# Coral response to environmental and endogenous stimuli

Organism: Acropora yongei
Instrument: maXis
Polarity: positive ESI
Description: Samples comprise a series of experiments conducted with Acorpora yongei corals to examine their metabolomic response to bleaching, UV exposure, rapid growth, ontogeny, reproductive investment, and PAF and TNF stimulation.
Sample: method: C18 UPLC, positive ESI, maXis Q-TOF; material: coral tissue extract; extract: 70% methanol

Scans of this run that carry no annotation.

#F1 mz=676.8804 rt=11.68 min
200.956 278
226.949 231
265.961 152
270.982 251
336.928 671
404.915 999
423.230 186
472.899 283
540.895 169
608.886 186

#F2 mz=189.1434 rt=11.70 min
117.055 107
118.063 132
134.096 999
135.096 118
136.112 109
147.108 118
149.119 610
160.113 115
174.116 115
175.119 111

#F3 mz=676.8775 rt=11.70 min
114.107 195
158.961 317
200.953 999
226.954 495
243.941 181
268.936 382
268.971 198
336.926 557
393.320 224
517.454 188

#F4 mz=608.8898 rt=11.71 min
123.038 108
129.992 120
158.962 148
167.063 100
197.987 91
200.953 999
226.946 215
226.954 136
243.941 106
270.980 196

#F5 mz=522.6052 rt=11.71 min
139.039 447
192.921 465
193.048 683
216.919 535
226.956 552
270.318 999
279.118 456
296.058 491
458.450 429
490.794 517

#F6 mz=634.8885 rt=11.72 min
158.964 264
159.964 79
160.974 48
201.921 49
216.918 104
226.951 999
227.957 77
294.935 70
299.068 46
362.930 61

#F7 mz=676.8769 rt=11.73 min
158.963 186
200.952 999
216.929 301
226.952 268
268.939 220
270.982 152
333.947 160
336.930 658
338.938 155
404.920 239

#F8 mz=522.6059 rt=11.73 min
150.128 82
179.078 73
184.979 84
226.956 87
249.065 84
455.302 127
486.276 100
506.247 82
519.819 91
522.599 999

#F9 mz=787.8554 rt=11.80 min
107.965 168
158.965 322
226.952 999
243.940 233
397.229 162
447.912 239
449.918 188
492.387 162
514.885 162
517.831 182

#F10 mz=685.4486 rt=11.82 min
158.964 504
200.950 630
209.071 486
216.931 594
226.951 999
276.939 504
401.949 450
462.886 477
649.835 486
683.455 549

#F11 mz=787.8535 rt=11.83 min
226.954 999
243.948 287
308.889 194
310.924 240
375.005 200
375.935 187
378.921 275
379.916 234
430.913 431
702.617 212

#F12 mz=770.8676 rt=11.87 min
158.965 130
184.073 202
226.952 999
227.954 200
294.939 410
362.928 771
380.950 130
430.911 314
658.285 138
702.650 118

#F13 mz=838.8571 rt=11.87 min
158.960 276
173.079 769
174.081 196
226.952 798
294.938 196
362.924 665
430.916 999
431.920 129
498.897 274
566.868 187

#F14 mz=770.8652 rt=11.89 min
158.964 181
184.068 189
226.950 999
227.955 129
294.938 196
295.941 124
362.922 501
363.928 165
430.916 351
572.842 115

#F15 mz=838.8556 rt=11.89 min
161.012 108
173.077 999
226.953 613
294.940 241
295.938 104
362.924 734
430.911 712
479.855 106
498.899 261
685.417 201

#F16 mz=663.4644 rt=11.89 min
226.951 250
439.196 284
495.265 848
496.259 328
551.327 999
552.327 632
607.388 411
608.395 650
609.403 161
663.463 286

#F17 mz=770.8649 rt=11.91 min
108.079 109
158.961 174
226.952 999
227.951 103
294.938 209
362.928 518
430.911 329
431.916 68
498.902 90
685.437 90

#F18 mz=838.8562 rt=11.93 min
158.964 203
173.077 449
226.952 999
270.985 154
294.935 447
362.925 798
381.362 165
430.916 827
540.897 156
566.890 165

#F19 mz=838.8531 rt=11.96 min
173.076 238
226.952 771
242.938 125
294.937 213
305.004 123
360.982 123
362.929 702
430.913 999
498.899 418
566.887 176

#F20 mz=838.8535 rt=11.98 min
158.963 393
173.079 256
226.951 761
227.957 197
243.944 314
294.941 442
362.923 733
430.911 999
498.901 470
566.886 312

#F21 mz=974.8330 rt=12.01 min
158.965 575
226.949 312
294.942 237
362.929 480
430.912 999
498.896 346
499.906 293
566.896 541
634.873 187
850.729 201

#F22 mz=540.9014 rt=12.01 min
158.963 252
200.952 999
226.955 328
238.950 176
243.932 183
270.003 167
282.282 158
310.923 252
498.269 195
538.590 170

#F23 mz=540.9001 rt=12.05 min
111.938 146
129.985 217
135.002 190
158.968 143
200.952 999
202.989 148
268.941 150
409.265 160
472.248 130
539.338 143

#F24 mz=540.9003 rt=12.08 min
130.990 102
132.986 97
135.000 178
158.968 194
197.967 92
200.952 999
226.948 167
301.092 109
406.131 102
451.260 100

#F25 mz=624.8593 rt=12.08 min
135.002 214
158.963 175
200.953 438
216.923 555
218.920 214
226.953 999
264.074 178
282.078 223
352.894 169
368.874 184

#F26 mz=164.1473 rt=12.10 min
106.063 53
120.080 278
121.088 127
134.096 799
135.104 999
136.107 254
146.099 54
148.111 166
149.119 290
150.124 73

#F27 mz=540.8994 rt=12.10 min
135.004 173
158.961 131
200.953 999
223.084 142
226.948 224
250.115 119
284.264 167
294.939 122
301.009 145
481.242 136

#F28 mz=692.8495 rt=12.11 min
116.124 136
174.937 136
216.922 328
218.916 143
226.951 999
227.957 255
294.935 197
336.930 276
344.876 143
352.895 316

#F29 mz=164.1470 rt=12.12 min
106.066 72
120.080 193
121.087 89
132.080 111
134.097 706
135.104 999
136.108 164
148.114 206
149.119 310
164.145 174

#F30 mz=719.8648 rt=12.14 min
226.952 999
242.924 284
243.942 284
244.982 264
284.914 210
311.926 410
362.925 386
378.909 362
430.920 190
472.917 291

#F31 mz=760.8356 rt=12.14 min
158.964 382
200.951 495
216.923 425
218.920 280
226.953 999
294.963 234
354.895 248
393.305 323
420.892 256
422.890 256

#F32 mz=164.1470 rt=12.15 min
120.082 286
121.090 69
122.095 79
134.098 976
135.105 999
136.110 110
148.113 258
149.122 219
150.128 128
164.145 212

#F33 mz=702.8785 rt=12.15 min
158.965 248
226.953 999
226.996 55
227.952 107
228.954 53
270.982 55
294.942 178
362.934 157
431.918 50
530.883 50

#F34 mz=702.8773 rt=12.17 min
158.965 174
226.953 999
227.952 175
294.942 161
295.964 52
362.929 334
409.104 53
420.881 50
430.917 92
498.906 47

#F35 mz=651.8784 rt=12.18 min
158.966 282
175.954 133
226.953 999
243.942 268
263.976 140
336.923 179
352.909 135
463.856 135
563.899 133
623.803 145

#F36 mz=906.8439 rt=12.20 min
158.967 132
226.954 525
294.940 303
362.927 566
430.917 999
431.922 165
481.904 171
498.908 421
564.908 134
702.882 140

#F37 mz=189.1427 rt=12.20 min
121.092 132
134.098 999
135.103 187
148.112 136
149.121 494
150.121 146
160.113 198
173.110 134
174.116 319
175.138 128

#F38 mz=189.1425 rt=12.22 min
133.085 81
134.097 999
135.100 165
148.111 108
149.118 393
150.095 113
150.123 86
151.120 74
159.096 81
172.115 96

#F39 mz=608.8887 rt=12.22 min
135.002 100
158.965 125
200.951 999
226.952 290
268.939 198
290.174 119
336.922 157
337.923 116
340.901 107
399.278 105

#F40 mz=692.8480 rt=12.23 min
158.962 511
200.955 255
216.925 438
226.954 999
256.970 217
294.940 271
352.891 255
354.892 293
420.884 340
421.907 400

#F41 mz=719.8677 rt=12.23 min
158.963 351
226.952 999
242.925 268
243.944 557
294.938 232
310.921 175
336.925 172
362.929 342
369.314 172
446.891 175

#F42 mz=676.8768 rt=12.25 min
158.967 300
200.949 656
226.953 452
267.189 231
336.931 999
337.214 280
404.917 538
472.902 379
540.889 300
609.374 208

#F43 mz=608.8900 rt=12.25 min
135.004 124
158.971 137
200.952 999
203.031 131
226.950 398
242.926 122
251.120 117
270.973 117
336.924 400
430.905 117

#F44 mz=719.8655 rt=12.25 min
150.134 188
158.966 210
226.953 999
243.936 302
310.912 174
347.220 166
378.911 260
379.914 257
447.910 172
472.897 224

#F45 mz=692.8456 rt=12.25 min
158.959 249
181.086 243
216.923 402
217.930 198
226.952 999
268.958 282
285.930 192
319.164 192
354.900 228
420.879 279

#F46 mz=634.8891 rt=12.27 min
52.920 53
149.020 49
158.965 230
226.954 999
226.993 48
294.942 115
295.957 52
362.926 72
409.695 59
632.826 46

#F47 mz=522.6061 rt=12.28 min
137.078 105
139.040 95
181.082 110
184.983 95
253.135 97
361.869 137
385.180 120
464.519 116
475.287 101
522.599 999

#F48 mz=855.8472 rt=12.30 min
158.966 198
226.954 999
243.948 187
294.944 220
362.927 248
446.904 528
447.904 319
478.914 179
503.212 173
734.822 237

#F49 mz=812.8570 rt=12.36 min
150.128 999
151.131 209
226.949 289
336.927 262
362.924 404
404.923 224
472.916 214
474.971 224
498.892 212
540.891 284

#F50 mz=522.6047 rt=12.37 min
181.947 999
200.961 813
243.947 830
256.271 881
265.107 847
265.966 864
338.205 881
351.184 830
462.365 864
520.375 881

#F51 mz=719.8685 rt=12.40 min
106.964 170
158.964 312
226.951 999
243.943 577
244.927 145
294.936 180
310.924 235
449.207 162
462.879 235
550.351 170

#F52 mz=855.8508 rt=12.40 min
200.953 313
226.950 999
294.944 207
362.927 186
378.904 210
379.918 228
430.917 257
446.889 186
447.897 452
485.205 210

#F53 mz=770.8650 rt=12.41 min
158.963 160
158.997 77
184.074 123
226.951 999
228.959 93
294.936 224
362.922 690
430.908 541
530.852 85
634.894 77

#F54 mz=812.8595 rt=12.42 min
150.126 999
158.966 295
226.951 343
294.941 202
336.930 192
404.920 269
431.914 250
472.894 240
537.918 189
676.850 189

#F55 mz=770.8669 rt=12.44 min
158.963 232
184.065 112
200.963 112
226.950 999
227.955 214
294.939 483
362.926 663
363.933 152
430.914 564
490.862 102

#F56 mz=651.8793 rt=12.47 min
90.972 276
107.967 257
158.969 260
191.065 225
226.953 999
242.928 225
243.942 684
255.927 225
259.907 210
439.146 245

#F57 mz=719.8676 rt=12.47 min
158.969 347
200.958 217
226.953 999
242.921 178
243.940 217
294.937 173
311.922 233
325.161 149
362.925 200
551.347 147

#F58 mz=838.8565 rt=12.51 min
158.961 164
226.952 999
294.937 421
362.926 624
430.914 773
498.901 300
561.227 110
566.887 117
624.877 135
676.872 116

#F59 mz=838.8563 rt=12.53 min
158.962 273
173.076 69
226.950 999
294.934 138
362.925 752
430.913 792
498.897 227
530.856 88
770.827 72
830.829 72

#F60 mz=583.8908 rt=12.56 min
135.002 211
158.965 999
175.037 223
177.020 192
200.955 261
226.952 850
243.941 549
244.979 289
381.306 192
525.279 189

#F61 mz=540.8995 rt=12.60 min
103.021 210
129.989 345
135.001 163
195.064 160
198.989 146
200.953 999
216.928 163
226.954 337
325.282 166
336.936 146

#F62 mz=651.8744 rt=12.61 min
158.962 306
226.953 999
242.928 296
243.943 552
251.254 183
310.931 251
311.944 188
326.910 162
378.912 212
404.911 167

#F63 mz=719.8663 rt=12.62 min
200.950 250
226.952 999
243.948 219
311.926 400
336.929 373
362.932 284
363.930 222
378.917 250
379.919 400
446.902 291

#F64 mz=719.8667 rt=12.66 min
158.963 152
200.952 190
226.951 999
242.921 201
243.938 245
294.936 192
320.862 169
362.927 163
379.918 266
447.905 167

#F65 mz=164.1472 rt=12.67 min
94.063 76
107.078 67
120.080 232
121.086 136
134.096 999
135.104 990
146.095 96
148.111 441
149.118 419
164.144 190

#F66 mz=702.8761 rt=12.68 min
122.861 47
158.963 135
226.951 999
227.953 80
276.951 55
294.939 188
362.928 195
364.934 75
430.911 90
635.178 50

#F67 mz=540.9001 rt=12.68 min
132.986 171
134.997 110
158.964 163
191.106 118
200.954 999
265.952 97
268.958 105
337.049 118
351.181 108
538.645 103

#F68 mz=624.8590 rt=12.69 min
158.960 191
159.968 200
200.956 534
216.924 249
218.919 479
226.951 999
241.003 226
265.136 200
265.963 213
294.942 210

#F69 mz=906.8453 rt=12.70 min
158.967 161
200.952 93
226.951 358
227.961 99
294.944 117
362.925 999
430.913 826
498.903 497
566.886 382
634.887 104

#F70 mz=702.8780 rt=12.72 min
158.967 151
195.097 55
226.952 999
227.956 79
242.923 52
294.943 169
362.926 223
363.016 44
430.913 55
634.562 47

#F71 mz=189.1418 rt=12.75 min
134.096 999
135.102 420
136.104 182
149.118 955
150.126 177
157.081 163
159.090 171
172.110 201
173.120 155
174.118 152

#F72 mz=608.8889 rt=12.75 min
129.989 113
158.964 299
200.953 999
226.950 144
243.934 93
335.924 69
336.921 115
363.211 67
404.907 73
408.990 76

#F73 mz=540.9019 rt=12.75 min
129.986 283
132.985 154
158.961 220
179.107 171
200.951 999
226.945 174
294.159 166
336.924 148
339.240 166
380.196 134

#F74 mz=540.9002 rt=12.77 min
129.985 181
158.964 151
197.975 208
200.951 999
243.934 130
269.989 151
414.304 170
430.273 200
507.302 162
507.805 143

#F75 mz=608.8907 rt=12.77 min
134.999 102
158.963 283
200.951 999
226.951 186
265.965 121
270.981 160
336.928 153
417.197 93
434.900 98
605.418 104

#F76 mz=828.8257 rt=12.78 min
200.952 214
216.923 217
226.950 999
270.984 196
352.898 355
354.897 410
362.918 502
420.875 329
430.912 266
488.874 320

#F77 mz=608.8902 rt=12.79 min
179.127 125
200.953 999
226.951 216
265.971 186
270.983 247
280.904 123
294.937 233
336.931 239
461.312 117
587.707 115

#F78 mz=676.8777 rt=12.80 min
200.954 449
226.951 370
268.938 195
270.970 202
336.928 999
352.897 173
403.963 161
404.918 346
472.905 527
583.882 225

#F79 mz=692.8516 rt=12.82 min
200.952 374
216.925 242
218.920 345
226.955 999
270.977 226
286.914 219
336.927 393
352.901 422
362.928 393
363.921 206

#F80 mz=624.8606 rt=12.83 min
109.100 182
158.965 533
200.957 342
206.896 218
216.926 342
218.928 315
226.950 999
311.292 351
340.362 294
352.901 221

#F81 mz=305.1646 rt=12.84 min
126.972 802
134.095 772
194.104 999
212.236 681

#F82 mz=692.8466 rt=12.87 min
158.964 290
200.956 233
216.923 753
226.952 999
227.956 227
294.944 343
352.900 413
354.901 296
472.903 205
690.147 214

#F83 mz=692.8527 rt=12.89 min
158.965 304
200.954 127
216.919 189
218.924 191
226.952 999
294.940 160
311.294 162
336.935 130
358.186 122
430.924 123

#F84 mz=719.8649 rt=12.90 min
158.963 347
223.055 173
226.952 999
227.959 262
243.937 212
294.944 270
338.931 236
393.293 156
401.182 166
660.520 135

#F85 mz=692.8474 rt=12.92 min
200.951 202
216.929 294
218.916 257
226.950 999
352.898 309
353.898 152
353.926 199
420.880 269
437.172 157
478.863 162

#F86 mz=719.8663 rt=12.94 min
197.984 253
226.952 999
227.960 268
243.943 398
310.929 265
362.932 274
430.912 216
447.986 231
448.938 237
620.984 231

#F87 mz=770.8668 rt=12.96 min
158.964 81
160.999 68
184.077 75
226.952 999
294.934 144
362.929 461
363.925 113
410.878 64
430.914 395
498.903 79

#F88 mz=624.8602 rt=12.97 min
158.966 272
177.118 182
200.955 267
216.922 999
218.926 215
226.950 604
284.910 417
336.948 171
395.233 163
622.388 182

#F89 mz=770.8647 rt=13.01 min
158.966 129
226.952 999
227.957 135
241.212 89
242.930 83
294.943 239
362.930 608
430.914 264
432.926 108
498.912 82

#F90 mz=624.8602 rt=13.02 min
158.966 342
200.954 336
216.927 435
226.956 999
287.125 169
309.173 152
336.929 327
352.898 324
354.892 219
362.938 161

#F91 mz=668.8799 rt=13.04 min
200.950 282
216.928 210
226.954 999
327.010 223
362.931 521
394.906 275
396.878 197
398.998 220
430.917 347
566.897 203

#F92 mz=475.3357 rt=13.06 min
132.986 247
135.004 277
158.965 535
200.953 999
213.924 262
249.157 257
274.123 232
341.202 257
367.241 227
408.277 247

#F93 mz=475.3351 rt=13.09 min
135.000 999
158.966 509
175.954 500
200.951 916
203.062 490
226.954 934
318.116 462
472.753 583
473.283 472
473.343 490

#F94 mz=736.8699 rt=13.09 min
226.950 999
336.924 294
362.928 733
430.911 523
433.915 198
464.880 198
498.895 229
530.861 275
598.837 241
702.857 226

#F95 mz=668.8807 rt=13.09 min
158.964 641
200.955 296
226.951 999
227.957 234
294.944 237
362.922 672
394.884 342
430.913 808
498.904 296
566.881 260

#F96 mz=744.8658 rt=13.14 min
184.067 136
200.950 419
226.950 539
251.125 111
336.926 999
362.924 147
404.913 280
430.910 193
446.918 155
472.900 408

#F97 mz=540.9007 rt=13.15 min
90.975 78
97.925 82
158.964 167
177.098 72
200.952 999
209.112 78
226.949 147
268.953 77
310.918 99
336.927 91

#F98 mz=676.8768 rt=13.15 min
158.965 97
200.951 999
226.947 234
268.939 180
306.898 81
336.924 581
362.922 98
378.915 135
404.914 189
515.890 83

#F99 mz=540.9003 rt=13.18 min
141.955 62
158.963 275
174.953 95
200.952 999
226.953 190
242.935 75
268.880 84
310.930 97
336.930 69
378.916 83

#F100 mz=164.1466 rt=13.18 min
95.068 118
107.071 227
121.088 234
132.070 138
134.096 999
135.103 886
136.109 107
147.103 114
148.112 343
149.120 180

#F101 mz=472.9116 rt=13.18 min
132.986 231
140.074 231
158.964 378
200.955 999
242.944 292
252.956 264
253.102 256
270.920 268
335.178 240
412.182 256

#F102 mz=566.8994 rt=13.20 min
158.964 446
200.970 105
214.921 89
226.951 999
291.158 107
296.884 94
304.914 101
364.876 101
366.884 133
502.311 91

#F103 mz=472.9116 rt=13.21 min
123.027 216
158.966 245
164.932 229
200.952 999
201.975 254
226.953 216
236.915 229
265.101 254
292.896 296
459.828 224

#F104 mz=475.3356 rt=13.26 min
188.923 824
190.950 662
209.080 797
232.929 581
240.921 742
244.925 648
300.921 607
302.809 999
338.923 864
366.849 594
